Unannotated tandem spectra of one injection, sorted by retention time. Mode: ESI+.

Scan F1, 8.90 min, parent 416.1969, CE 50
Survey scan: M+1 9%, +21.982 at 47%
95.8944|584 136.0487|999 154.0582|947 168.0590|619 314.8561|748
347.0901|569

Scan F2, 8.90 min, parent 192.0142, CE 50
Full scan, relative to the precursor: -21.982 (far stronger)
48.6228|929 155.7498|999

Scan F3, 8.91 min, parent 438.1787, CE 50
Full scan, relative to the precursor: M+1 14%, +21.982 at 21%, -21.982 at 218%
132.0470|148 134.0184|352 176.0415|999 354.1107|165

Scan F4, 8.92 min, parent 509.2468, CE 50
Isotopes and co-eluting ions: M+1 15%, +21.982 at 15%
60.9146|276 73.8899|281 247.1090|999 254.7126|295

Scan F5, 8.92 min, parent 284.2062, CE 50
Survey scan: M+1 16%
74.1385|867 80.1900|854 80.9363|798 90.8550|770 91.4441|816
92.6544|889 115.7479|784 157.6264|858 199.6293|999 207.4222|864
230.3667|827

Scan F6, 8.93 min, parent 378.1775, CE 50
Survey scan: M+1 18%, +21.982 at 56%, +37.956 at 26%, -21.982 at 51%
77.1654|229 95.1607|239 151.7242|220 176.2266|208 247.1093|999
259.5313|208 333.8139|237

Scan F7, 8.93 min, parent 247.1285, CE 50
70.0287|273 70.0652|999 74.0236|333 86.0965|840 116.0705|364
144.9933|790 175.1193|394 188.0916|511 199.8477|251

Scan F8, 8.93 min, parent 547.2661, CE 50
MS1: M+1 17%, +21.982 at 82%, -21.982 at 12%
59.7048|791 66.0625|787 119.7016|999 120.9118|855 260.6410|841

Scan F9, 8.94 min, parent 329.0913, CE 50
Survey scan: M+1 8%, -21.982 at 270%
94.1130|98 134.0187|554 136.8604|97 176.0407|999

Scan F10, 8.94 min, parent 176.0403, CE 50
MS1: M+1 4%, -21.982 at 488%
62.9816|244 86.9931|335 134.0188|999 158.0306|175 176.0417|318

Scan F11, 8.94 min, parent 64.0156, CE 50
52.1305|999

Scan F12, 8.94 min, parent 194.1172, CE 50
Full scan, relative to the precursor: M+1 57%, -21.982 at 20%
58.0652|353 107.0496|238 135.0439|999 139.9314|94 194.1176|661

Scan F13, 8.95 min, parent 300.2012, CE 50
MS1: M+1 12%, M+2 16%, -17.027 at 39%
51.4390|782 65.8151|806 74.4170|924 92.1526|828 101.0780|999
101.2252|950

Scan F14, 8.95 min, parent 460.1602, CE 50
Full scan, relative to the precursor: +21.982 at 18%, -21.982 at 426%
159.1749|308 176.0411|999 256.1030|344 270.1453|361

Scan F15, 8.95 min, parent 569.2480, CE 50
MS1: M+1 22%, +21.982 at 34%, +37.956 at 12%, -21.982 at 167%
116.0702|770 176.0410|849 270.8814|814 281.8258|862 375.7704|737
412.7024|999

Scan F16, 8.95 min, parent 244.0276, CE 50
55.0214|999 95.0978|974 134.0190|989 165.8902|965 213.0549|899

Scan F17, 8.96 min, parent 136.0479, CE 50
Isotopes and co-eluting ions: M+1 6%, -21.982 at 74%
119.0350|136 136.0482|999

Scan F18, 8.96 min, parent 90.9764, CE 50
44.0495|755 45.0467|485 45.0528|999 46.8713|514 56.7249|577
58.4836|508 59.3290|512 85.6739|477

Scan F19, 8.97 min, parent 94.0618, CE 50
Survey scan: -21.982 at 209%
47.0532|999 94.0651|215

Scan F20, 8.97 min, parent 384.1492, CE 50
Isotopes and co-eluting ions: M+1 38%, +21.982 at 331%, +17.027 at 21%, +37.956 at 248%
80.0925|588 91.0446|622 138.0543|999 182.0307|700 189.8525|720
256.7448|645 332.0912|649

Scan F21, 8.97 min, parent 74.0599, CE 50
46.0650|999 74.0600|48

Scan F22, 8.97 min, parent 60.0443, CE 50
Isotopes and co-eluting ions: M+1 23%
42.0338|20 43.0178|349 44.8427|12 49.8385|14 60.0443|999

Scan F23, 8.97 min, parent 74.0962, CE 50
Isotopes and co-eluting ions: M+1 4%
46.0650|107 74.0963|999

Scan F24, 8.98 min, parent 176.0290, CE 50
86.9931|347 88.8775|94 121.1063|103 134.0186|999 158.0313|108

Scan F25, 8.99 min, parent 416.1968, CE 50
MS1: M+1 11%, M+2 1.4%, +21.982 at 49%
74.0933|332 131.8269|255 136.0481|999 154.0587|786 199.9026|268
209.1891|253

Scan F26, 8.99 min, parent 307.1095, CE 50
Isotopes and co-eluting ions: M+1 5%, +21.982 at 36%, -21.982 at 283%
86.9928|121 134.0188|533 136.0482|83 158.0301|99 176.0404|999

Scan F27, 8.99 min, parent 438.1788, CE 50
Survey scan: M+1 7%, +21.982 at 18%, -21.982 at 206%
59.9514|122 89.0597|137 112.1439|119 134.0189|300 176.0405|999

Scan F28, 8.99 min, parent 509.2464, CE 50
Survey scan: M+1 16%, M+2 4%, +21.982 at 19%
144.9931|227 247.1096|999 350.7748|165 380.9893|175

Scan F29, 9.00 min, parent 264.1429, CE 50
90.0554|563 91.0584|381 95.0578|316 132.0771|999 133.0803|787

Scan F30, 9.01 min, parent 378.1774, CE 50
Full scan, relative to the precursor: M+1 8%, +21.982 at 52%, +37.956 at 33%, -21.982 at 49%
82.9617|317 120.9640|345 144.9927|560 157.1244|327 163.8551|379
247.1090|999 301.7379|333

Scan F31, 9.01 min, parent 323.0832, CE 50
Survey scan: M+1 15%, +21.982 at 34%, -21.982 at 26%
52.7199|494 61.5942|473 78.3441|465 78.4541|455 99.0823|425
192.0139|999 255.1994|461

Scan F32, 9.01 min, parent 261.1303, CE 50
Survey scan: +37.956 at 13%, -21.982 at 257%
72.9341|433 86.0964|518 131.9120|470 159.8271|496 169.8951|521
261.1309|999

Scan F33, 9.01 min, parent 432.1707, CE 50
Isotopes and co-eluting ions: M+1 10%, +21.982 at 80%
73.6241|925 87.5931|924 89.0592|999 105.2737|887 260.1902|882
321.2457|956

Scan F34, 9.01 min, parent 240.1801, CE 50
114.0659|890 120.8525|727 126.4280|918 130.8407|999

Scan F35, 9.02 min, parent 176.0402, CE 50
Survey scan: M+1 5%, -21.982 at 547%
62.9817|137 86.9929|382 134.0189|999 158.0311|132 176.0407|401

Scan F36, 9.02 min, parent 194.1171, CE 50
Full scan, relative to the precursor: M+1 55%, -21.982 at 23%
52.9310|78 58.0652|254 107.0492|204 135.0439|999 194.1174|554

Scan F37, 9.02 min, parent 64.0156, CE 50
46.4857|999

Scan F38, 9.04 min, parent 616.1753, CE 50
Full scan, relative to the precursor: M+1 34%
97.0469|81 111.0897|78 204.2592|75 441.1429|72 483.1309|84
497.1406|505 498.1508|586 557.1640|738 616.1747|999

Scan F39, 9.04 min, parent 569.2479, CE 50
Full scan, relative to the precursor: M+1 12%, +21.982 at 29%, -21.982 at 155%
74.2288|808 75.8517|934 85.2945|999 94.2318|943 94.2618|941
99.6820|977 104.8421|895 135.6300|803 232.7267|815 268.4159|847

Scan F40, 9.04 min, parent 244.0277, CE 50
72.0815|550 134.0195|689 176.0405|999 193.1596|629

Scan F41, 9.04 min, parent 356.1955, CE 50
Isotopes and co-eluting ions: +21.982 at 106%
58.0652|764 112.0088|275 132.0771|560 168.0688|788 225.1276|999
249.1222|292

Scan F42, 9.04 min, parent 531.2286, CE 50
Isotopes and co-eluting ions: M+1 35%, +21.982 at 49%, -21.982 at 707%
69.9460|907 266.2842|892 290.1283|999 494.3244|833

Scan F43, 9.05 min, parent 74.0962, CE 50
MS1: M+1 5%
46.0650|104 74.0963|999

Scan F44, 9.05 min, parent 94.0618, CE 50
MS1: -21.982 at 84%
47.0531|999 66.8620|33 67.2291|35 74.2119|38 77.5674|33
94.0645|43

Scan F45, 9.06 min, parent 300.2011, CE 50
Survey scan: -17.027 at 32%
105.8520|953 213.0106|938 233.1078|931 295.0567|999

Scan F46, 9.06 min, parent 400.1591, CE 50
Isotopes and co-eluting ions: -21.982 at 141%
144.9930|330 247.1082|999 273.1851|167 356.4003|145

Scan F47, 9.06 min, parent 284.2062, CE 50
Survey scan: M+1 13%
53.7462|979 61.9860|861 62.7804|927 64.9008|854 76.7306|999

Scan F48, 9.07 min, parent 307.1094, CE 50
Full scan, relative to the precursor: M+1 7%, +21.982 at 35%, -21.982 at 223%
113.9591|80 134.0184|494 176.0402|999 236.8715|89

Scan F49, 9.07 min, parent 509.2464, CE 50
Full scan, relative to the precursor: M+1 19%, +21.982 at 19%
144.9932|374 147.0370|347 224.0642|422 247.1073|999 358.9498|372
402.9143|396

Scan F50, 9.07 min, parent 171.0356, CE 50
46.0651|893 55.0540|320 67.9580|310 72.0443|999 89.0710|945

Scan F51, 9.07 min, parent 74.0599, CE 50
46.0650|999 74.0601|69

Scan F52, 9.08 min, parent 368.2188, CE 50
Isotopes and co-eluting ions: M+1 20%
64.8017|799 74.8869|918 87.4410|886 116.1291|879 142.8937|999
246.6751|901

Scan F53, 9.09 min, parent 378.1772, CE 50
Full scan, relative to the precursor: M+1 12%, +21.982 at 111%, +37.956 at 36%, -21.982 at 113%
55.8671|898 85.0504|761 116.8905|999 247.1102|892 254.3740|971

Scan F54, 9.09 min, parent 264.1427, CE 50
50.1282|979 62.1839|999

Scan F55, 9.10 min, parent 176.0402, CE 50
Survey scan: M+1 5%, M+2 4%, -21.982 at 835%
40.4057|339 47.8414|335 61.5501|274 70.6851|332 115.0749|310
134.0189|999 140.8387|310

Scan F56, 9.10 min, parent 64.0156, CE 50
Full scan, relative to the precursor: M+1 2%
56.0716|999 61.3668|973

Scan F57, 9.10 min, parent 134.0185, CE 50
44.0495|399 54.0694|391 72.0809|999 92.0591|462

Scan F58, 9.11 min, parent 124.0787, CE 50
59.0594|888 77.0701|999 106.0685|191 124.0766|179

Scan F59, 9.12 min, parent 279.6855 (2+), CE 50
82.0001|253 84.0806|417 105.9866|252 129.5687|232 130.6598|274
206.1521|729 279.6859|999 471.0625|272

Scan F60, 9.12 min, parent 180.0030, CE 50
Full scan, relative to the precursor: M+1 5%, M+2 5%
43.0873|841 56.6031|883 76.9924|999 81.4136|823 93.1804|973
113.1077|873 119.0719|797 123.5829|961

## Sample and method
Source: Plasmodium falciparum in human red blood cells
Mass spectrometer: Thermo Orbitrap Exploris 240
Sample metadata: strain: PfD7-GFP; treatment: vehicle (DMSO); time: 8 h; material: red blood cells; health: infected; chromatography: HILIC; Atlantis Premier BEH Z-HILIC (100 x 2.1mm, 1.7um)
Dataset: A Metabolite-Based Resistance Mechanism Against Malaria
